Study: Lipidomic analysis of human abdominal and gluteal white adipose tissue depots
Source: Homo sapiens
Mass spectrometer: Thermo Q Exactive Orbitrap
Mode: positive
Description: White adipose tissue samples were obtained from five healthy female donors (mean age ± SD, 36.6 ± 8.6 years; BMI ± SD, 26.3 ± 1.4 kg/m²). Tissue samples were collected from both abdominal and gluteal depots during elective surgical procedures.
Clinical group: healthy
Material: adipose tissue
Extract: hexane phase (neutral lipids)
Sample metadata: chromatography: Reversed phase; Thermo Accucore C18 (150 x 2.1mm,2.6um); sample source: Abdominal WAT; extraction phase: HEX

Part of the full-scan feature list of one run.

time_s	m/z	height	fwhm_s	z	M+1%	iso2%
62	432.2389	2.0e5	8	-	-	-
62	295.1909	2.0e5	11	-	-	-
62	298.3474	2.0e5	16	-	-	-
62	265.1805	2.0e5	13	-	-	-
62	460.2940	1.9e5	11	-	-	-
62	504.3207	1.8e5	8	-	-	-
62	380.3377	1.8e5	16	-	-	-
62	382.2591	1.7e5	16	-	-	-
62	294.2643	1.7e5	8	-	-	-
62	286.3108	1.6e5	8	-	-	-
62	336.3114	1.5e5	13	-	-	-
62	362.2894	1.5e5	11	-	-	-
62	548.3470	1.4e5	11	-	-	-
62	344.2436	1.3e5	37	-	-	-
62	332.2799	1.3e5	13	-	-	-
62	323.1855	1.3e5	8	-	-	-
62	341.2693	1.3e5	11	-	-	-
62	592.3737	1.3e5	11	-	-	-
62	358.2956	1.3e5	8	-	-	-
62	491.1127	1.2e5	13	-	-	-
62	255.1961	1.2e5	19	-	-	-
62	316.2851	1.1e5	11	-	-	-
62	337.2357	1.0e5	16	-	-	-
62	340.2124	1.0e5	11	-	-	-
62	416.2679	1.0e5	11	-	-	-
62	386.2543	9.8e4	24	-	-	-
62	358.2232	9.7e4	24	-	-	-
62	297.1701	9.5e4	22	-	-	-
62	395.7905	9.1e4	22	-	-	-
62	309.1688	8.3e4	16	-	-	-
62	358.2593	8.2e4	37	-	-	-
62	332.2438	7.9e4	21	-	-	-
62	314.2330	7.0e4	37	-	-	-
62	287.1484	7.0e4	22	-	-	-
62	281.1384	6.5e4	27	-	-	-
62	315.2537	5.9e4	69	-	-	-
62	315.2729	5.8e4	170	-	-	-
62	360.2751	5.7e4	29	-	-	-
62	388.3061	5.6e4	16	-	-	-
62	891.7856	5.6e4	77	-	-	-
62	370.2231	5.3e4	19	-	-	-
65	284.3317	1.1e6	16	1	18	-
65	330.3371	4.3e5	13	1	14	37
65	326.1966	4.3e5	11	-	-	-
65	375.3224	4.1e5	11	1	20	-
65	392.2651	2.1e5	16	-	-	-
65	286.1443	2.0e5	11	-	-	-
65	318.1917	1.2e5	11	-	-	-
65	558.9057	7.8e4	40	-	-	-
65	270.3161	7.7e4	16	-	-	-
65	360.2386	7.1e4	32	-	-	-
65	255.1231	6.4e4	16	-	-	-
65	362.2543	5.1e4	51	-	-	-
65	703.5407	4.6e4	27	-	-	-
65	252.1596	3.9e4	21	-	-	-
70	298.2020	7.2e5	11	-	-	-
70	310.2020	4.5e5	11	-	-	-
70	326.2331	1.9e5	19	-	-	-
70	293.1752	1.9e5	13	-	-	-
70	338.2332	1.7e5	11	-	-	-
70	269.1752	1.2e5	29	-	-	-
70	376.2703	9.5e4	27	-	-	-
70	353.1947	6.6e4	16	-	-	-
70	280.8385	5.1e4	13	-	-	-
70	503.3787	4.1e4	16	-	-	-
70	254.1393	3.6e4	13	-	-	-
73	342.2281	2.9e5	11	-	-	-
73	372.2389	8.7e4	21	-	-	-
73	342.8087	3.9e4	11	-	-	-
73	351.2529	3.8e4	19	-	-	-
73	266.1735	3.6e4	13	-	-	-
73	598.5065	3.6e4	16	-	-	-
75	425.3167	1.5e5	13	1	38	-
75	370.2592	9.8e4	35	-	-	-
75	368.8230	7.1e4	120	-	-	-
75	268.8650	6.8e4	50	-	-	-
75	342.2644	4.4e4	19	-	-	-
75	355.2124	4.0e4	11	-	-	-
78	283.1909	4.7e5	13	-	-	-
78	300.2175	1.9e5	13	-	-	-
78	325.2015	1.8e5	43	-	-	-
78	284.8502	8.5e4	123	-	-	-
78	342.3006	7.3e4	232	-	-	-
78	402.2857	3.8e4	16	-	-	-
81	323.2223	3.4e5	11	-	-	-
81	368.2803	1.2e5	11	-	-	-
81	391.2097	5.9e4	19	-	-	-
81	338.8493	4.0e4	27	-	-	-
81	294.8677	3.3e4	11	-	-	-
83	325.1626	1.7e6	8	-	-	-
83	348.2386	1.2e6	8	-	-	-
83	341.1366	6.3e5	8	-	-	-
83	356.2438	3.0e5	13	-	-	-
83	384.2750	1.1e5	21	-	-	-
83	316.1547	9.3e4	19	-	-	-
83	408.8518	5.8e4	128	-	-	-
83	361.1993	5.3e4	16	-	-	-
83	287.2417	4.7e4	72	-	-	-
83	319.2255	4.0e4	45	-	-	-
83	404.8395	3.8e4	24	-	-	-
86	309.2065	3.8e5	16	1	18	-
86	280.8908	8.1e4	154	-	-	-
86	295.8840	7.4e4	197	-	-	-
86	475.3835	3.5e4	27	-	-	-
86	872.7719	3.3e4	21	-	-	-
89	337.2375	4.7e5	11	-	-	-
89	281.1753	4.3e5	11	-	-	-
89	259.1698	8.5e4	16	-	-	-
89	739.6288	7.3e4	93	-	-	-
89	385.8128	7.0e4	152	-	-	-
89	794.7232	6.4e4	96	-	-	-
89	270.8620	6.2e4	27	-	-	-
89	340.8642	6.0e4	96	-	-	-
89	640.5171	5.3e4	53	-	-	-
89	262.9264	5.2e4	64	-	-	-
89	767.6600	5.0e4	72	-	-	-
89	726.6248	4.9e4	117	-	-	-
89	736.6103	4.7e4	43	-	-	-
89	312.2256	4.7e4	35	-	-	-
89	712.6094	4.5e4	80	-	-	-
89	396.3681	4.1e4	80	-	-	-
89	352.8371	4.0e4	50	-	-	-
89	353.8426	3.9e4	24	-	-	-
89	367.8833	3.7e4	61	-	-	-
89	630.5599	3.5e4	27	-	-	-
91	339.2172	4.0e5	11	-	-	-
91	354.2279	1.3e5	16	-	-	-
91	598.4454	1.2e5	345	-	-	-
91	379.8566	7.6e4	197	-	-	-
91	336.8524	5.7e4	56	-	-	-
91	586.5422	5.2e4	104	-	-	-
91	528.3916	5.1e4	69	-	-	-
91	373.2761	5.1e4	29	-	-	-
91	440.3183	5.0e4	48	-	-	-
91	905.8372	4.9e4	45	-	-	-
91	476.8395	4.8e4	42	-	-	-
91	560.4166	4.3e4	48	-	-	-
91	420.8250	4.3e4	88	-	-	-
91	297.8981	4.2e4	40	-	-	-
91	667.9816	3.9e4	40	-	-	-
91	286.8473	3.9e4	35	-	-	-
91	392.2887	3.6e4	42	-	-	-
91	852.7973	3.6e4	21	-	-	-
94	293.1754	1.1e6	11	1	16	-
94	338.2330	3.5e5	11	-	-	-
94	337.2014	3.1e5	13	-	-	-
94	362.8663	1.3e5	294	-	-	-
94	281.2116	6.5e4	248	-	-	-
94	310.2019	5.8e4	21	-	-	-
94	319.8802	5.0e4	80	-	-	-
94	369.8278	4.5e4	58	-	-	-
94	611.5460	3.3e4	40	-	-	-
97	335.1259	8.5e5	13	1	20	-
97	312.2539	6.8e5	11	-	-	-
97	289.1781	2.2e5	11	-	-	-
97	329.2329	1.0e5	16	-	-	-
97	282.9055	7.1e4	106	-	-	-
97	301.2490	5.5e4	11	-	-	-
97	294.8678	3.5e4	11	-	-	-
99	358.2019	9.4e5	11	1	23	-
99	313.1440	9.0e5	11	1	20	-
99	302.3060	5.0e5	11	-	-	-
99	351.1000	5.0e5	11	-	-	-
99	284.9084	6.8e4	128	-	-	-
99	372.2748	6.7e4	13	-	-	-
99	646.4548	4.0e4	40	-	-	-
99	413.2674	3.4e4	11	-	-	-
102	269.2481	2.6e5	13	-	-	-
104	267.9181	7.5e4	138	-	-	-
104	323.9322	4.8e4	56	-	-	-
104	342.2643	3.7e4	37	-	-	-
107	267.1726	7.5e5	13	-	-	-
107	464.2869	1.9e5	11	-	-	-
107	337.2742	6.9e4	205	-	-	-
107	598.5066	3.8e4	40	-	-	-
107	424.8375	3.6e4	50	-	-	-
110	324.2175	1.6e6	11	1	19	-
110	317.1155	8.6e5	11	-	-	-
110	350.8931	1.4e5	130	-	-	-
110	297.0831	5.1e4	21	-	-	-
110	796.7391	3.7e4	27	-	-	-
110	310.2234	3.5e4	29	-	-	-
112	421.2335	4.2e5	11	-	-	-
112	444.3099	4.1e5	11	-	-	-
112	259.1910	8.5e4	11	-	-	-
112	273.1854	8.2e4	16	-	-	-
112	389.1126	5.8e4	29	-	-	-
112	411.0948	5.4e4	19	-	-	-
112	425.8418	4.0e4	48	-	-	-
115	418.8808	9.4e4	152	-	-	-
115	528.4264	6.1e4	133	-	-	-
115	527.8695	4.4e4	74	-	-	-
115	879.8193	4.2e4	80	-	-	-
115	602.9312	3.7e4	40	-	-	-
115	484.3452	3.4e4	19	-	-	-
118	444.3326	9.8e4	24	-	-	-
118	386.2904	7.0e4	16	-	-	-
118	486.8686	6.5e4	117	-	-	-
118	732.5494	6.0e4	13	-	-	-
118	294.2149	4.2e4	53	-	-	-
118	272.1862	3.5e4	19	-	-	-
120	688.5223	9.5e4	19	-	-	-
120	400.3064	6.9e4	24	-	-	-
120	549.3813	4.4e4	45	-	-	-
120	489.3630	3.8e4	21	-	-	-
120	362.2545	3.5e4	27	-	-	-
123	644.4957	1.8e5	19	1	32	-
123	766.5323	4.3e4	16	-	-	-
123	302.1968	3.3e4	29	-	-	-
123	305.2691	3.3e4	11	-	-	-
126	439.3154	2.6e5	416	-	-	-
126	508.3703	3.6e4	32	-	-	-
128	596.4382	1.4e6	558	-	-	-
128	553.4157	4.5e5	553	-	-	-
128	772.5435	4.4e5	534	-	-	-
128	600.4693	3.1e5	16	1	30	-
128	816.5699	2.6e5	571	-	-	-
128	678.4801	2.2e5	19	1	38	23
128	299.1778	1.9e5	11	-	-	-
128	722.5067	8.7e4	24	-	-	-
128	356.2788	7.0e4	61	-	-	-
128	466.3644	5.7e4	96	-	-	-
128	435.8712	4.8e4	88	-	-	-
128	351.2537	3.6e4	24	-	-	-
128	251.1647	3.6e4	21	-	-	-
128	488.3248	3.4e4	19	-	-	-
128	503.8589	3.0e4	24	-	-	-
131	556.4430	4.8e5	19	1	29	-
131	634.4540	4.1e5	16	1	40	-
131	376.3066	2.8e5	289	-	-	-
131	340.2490	1.3e5	8	-	-	-
131	368.2803	1.2e5	8	-	-	-
131	267.1598	1.0e5	27	-	-	-
131	388.2701	6.6e4	19	-	-	-
131	402.3587	4.5e4	48	-	-	-
131	516.3550	3.6e4	16	-	-	-
134	512.4169	7.0e5	19	1	29	-
134	325.2377	7.8e4	117	-	-	-
136	590.4277	9.2e5	16	1	31	9
136	403.2335	7.6e5	11	-	-	-
136	425.2155	7.3e5	11	-	-	-
136	641.4677	4.3e5	566	-	-	-
136	448.2917	4.2e5	11	-	-	-
136	329.1600	1.2e5	11	-	-	-
136	279.1960	9.5e4	16	-	-	-
136	698.5940	3.9e4	80	-	-	-
136	460.3290	3.7e4	21	-	-	-
136	339.2537	3.2e4	24	-	-	-
139	508.3857	1.3e6	764	1	32	-
139	468.3906	1.0e6	16	1	27	-
139	294.8789	1.3e5	232	-	-	-
139	286.9492	5.4e4	157	-	-	-
139	531.4096	4.5e4	88	-	-	-
139	497.4253	3.7e4	27	-	-	-
139	352.8979	3.5e4	11	-	-	-
142	424.3641	1.2e6	16	1	24	-
142	323.2223	1.7e5	16	-	-	-
142	287.2223	1.0e5	13	-	-	-
142	369.2644	9.2e4	27	-	-	-
142	507.3310	5.9e4	11	-	-	-
142	668.4687	5.4e4	45	-	-	-
142	367.2486	5.4e4	74	-	-	-
142	440.3182	4.9e4	40	-	-	-
142	252.2174	3.9e4	80	-	-	-
142	328.2573	3.3e4	24	-	-	-
144	640.4644	1.2e6	561	-	-	-
144	728.5172	6.7e5	563	1	41	12
144	441.3216	1.9e5	16	-	-	-
144	774.5499	5.8e4	160	-	-	-
144	385.2948	4.4e4	16	-	-	-
144	319.2251	4.1e4	29	-	-	-
147	380.3378	8.1e5	19	1	22	-
147	363.3111	2.3e5	19	-	-	-
147	486.3798	2.0e5	21	1	36	-
147	463.3038	8.9e4	16	-	-	-
147	293.2481	7.3e4	16	-	-	-
147	376.3250	4.3e4	58	-	-	-
147	368.2202	3.7e4	19	-	-	-
147	305.2473	3.7e4	40	-	-	-
150	552.4120	1.4e6	750	-	-	-
150	397.2957	5.8e5	16	1	25	-
150	442.3535	3.0e5	16	1	26	-
150	340.2490	2.4e5	13	-	-	-
150	419.2775	1.6e5	16	-	-	-
150	368.2803	1.3e5	13	-	-	-
150	271.1545	1.1e5	24	-	-	-
150	329.2803	1.0e5	19	-	-	-
150	686.4970	9.4e4	507	-	-	-
150	309.2791	4.5e4	11	-	-	-
150	373.2756	3.9e4	35	-	-	-
152	597.4415	4.6e5	561	-	-	-
152	336.3114	3.9e5	19	1	20	-
152	287.1489	4.4e4	72	-	-	-
152	291.2319	3.7e4	13	-	-	-
152	257.1000	3.6e4	35	-	-	-
155	388.2621	1.3e6	8	-	-	-
155	398.3273	4.9e5	16	1	22	-
155	307.1909	3.6e5	13	-	-	-
155	375.2511	2.7e5	16	-	-	-
155	778.6563	4.6e4	98	-	-	-
155	592.3736	3.3e4	37	-	-	-
158	331.2248	1.8e5	16	-	-	-
158	326.2694	1.2e5	19	-	-	-
158	447.8449	4.7e4	104	-	-	-
160	311.2950	2.7e5	13	-	-	-
160	554.4188	9.7e4	219	-	-	-
160	299.1857	5.3e4	29	-	-	-
160	598.5072	4.1e4	29	-	-	-
160	698.5938	4.0e4	11	-	-	-
160	351.2535	3.7e4	13	-	-	-
160	722.5069	3.7e4	21	-	-	-
163	356.3530	1.3e5	16	-	-	-
163	299.2222	1.1e5	19	-	-	-
163	448.4160	1.0e5	13	-	-	-
163	602.4282	9.7e4	163	-	-	-
163	427.2463	6.4e4	64	-	-	-
163	450.3219	6.1e4	115	-	-	-
163	342.3737	5.6e4	82	-	-	-
163	577.5200	4.4e4	45	-	-	-
163	646.9570	4.4e4	35	-	-	-
163	263.1648	3.2e4	27	-	-	-
166	706.4541	1.1e5	13	-	-	-
166	271.1907	3.6e4	16	-	-	-
168	408.2309	3.3e5	13	-	-	-
168	624.4418	7.2e4	93	-	-	-
168	371.3159	4.2e4	16	-	-	-
168	712.6090	3.8e4	29	-	-	-
168	343.2486	3.8e4	77	-	-	-
168	794.7223	3.7e4	21	-	-	-
171	251.0473	5.7e5	16	1	15	-
171	417.3019	2.3e5	582	-	-	-
171	321.2428	1.7e5	8	-	-	-
171	428.3378	9.4e4	21	-	-	-
171	363.1724	8.7e4	16	-	-	-
174	358.3686	4.9e5	69	-	-	-
174	690.4583	1.4e5	11	-	-	-
174	588.4121	9.9e4	16	-	-	-
174	492.8665	7.2e4	101	-	-	-
174	384.3116	6.2e4	37	-	-	-
174	259.1330	4.1e4	45	-	-	-
176	463.1317	2.3e5	24	1	43	23
176	480.1584	1.4e5	24	1	40	-
176	508.1898	1.1e5	24	1	39	-
176	297.0830	7.7e4	19	-	-	-
176	485.1136	7.4e4	21	-	-	-
176	356.3893	6.2e4	141	-	-	-
176	445.1211	5.2e4	11	-	-	-
176	824.7684	4.9e4	187	-	-	-
179	544.3862	1.5e5	13	-	-	-
179	571.4617	1.4e5	139	-	-	-
179	580.9179	7.1e4	149	-	-	-
179	470.8532	6.6e4	131	-	-	-
179	386.2903	6.6e4	21	-	-	-
179	504.3211	6.0e4	136	-	-	-
179	602.9304	5.9e4	72	-	-	-
179	513.0957	5.1e4	123	-	-	-
179	847.7598	3.9e4	120	-	-	-
179	791.5935	3.6e4	27	-	-	-
182	604.4432	3.0e5	11	-	-	-
182	323.2222	1.8e5	13	-	-	-
182	502.3178	6.3e4	11	-	-	-
182	527.8696	4.9e4	37	-	-	-
182	688.5220	4.0e4	29	-	-	-
182	479.2627	3.6e4	19	-	-	-
184	492.3645	1.1e5	123	-	-	-
184	646.4539	6.9e4	61	-	-	-
184	261.2219	4.8e4	133	-	-	-
184	372.0668	4.3e4	77	-	-	-
187	526.4324	5.3e5	238	1	30	-
187	500.3596	1.6e5	13	-	-	-
187	411.1728	9.3e4	72	-	-	-
187	456.2308	7.8e4	45	-	-	-
187	536.8921	7.1e4	99	-	-	-
187	360.3632	6.0e4	13	-	-	-
187	336.1292	4.6e4	53	-	-	-
187	505.1289	4.4e4	21	-	-	-
187	400.2550	4.3e4	40	-	-	-
190	560.4169	4.3e5	13	1	36	-
190	380.3378	4.1e5	16	1	22	-
190	363.3109	2.0e5	16	-	-	-
190	530.3701	1.4e5	13	-	-	-
190	313.3663	1.1e5	484	-	-	-
190	362.2539	3.7e4	16	-	-	-
192	464.3594	1.1e6	657	1	29	-
192	289.2742	1.3e5	86	-	-	-
192	426.3248	6.2e4	99	-	-	-
192	369.3846	5.3e4	43	-	-	-
192	557.4452	4.8e4	53	-	-	-
192	356.2784	4.4e4	45	-	-	-
192	739.6291	4.2e4	37	-	-	-
192	287.2419	4.2e4	45	-	-	-
195	482.4062	6.3e5	198	1	27	-
195	336.3113	5.0e5	16	1	18	-
195	319.2847	4.9e5	16	1	18	-
195	330.3371	2.0e5	206	1	23	-
195	456.3327	1.6e5	11	-	-	-
195	659.5141	7.6e4	195	-	-	-
195	275.2010	4.1e4	37	-	-	-
198	516.3907	6.9e5	13	1	31	-
198	352.3215	1.3e5	13	-	-	-
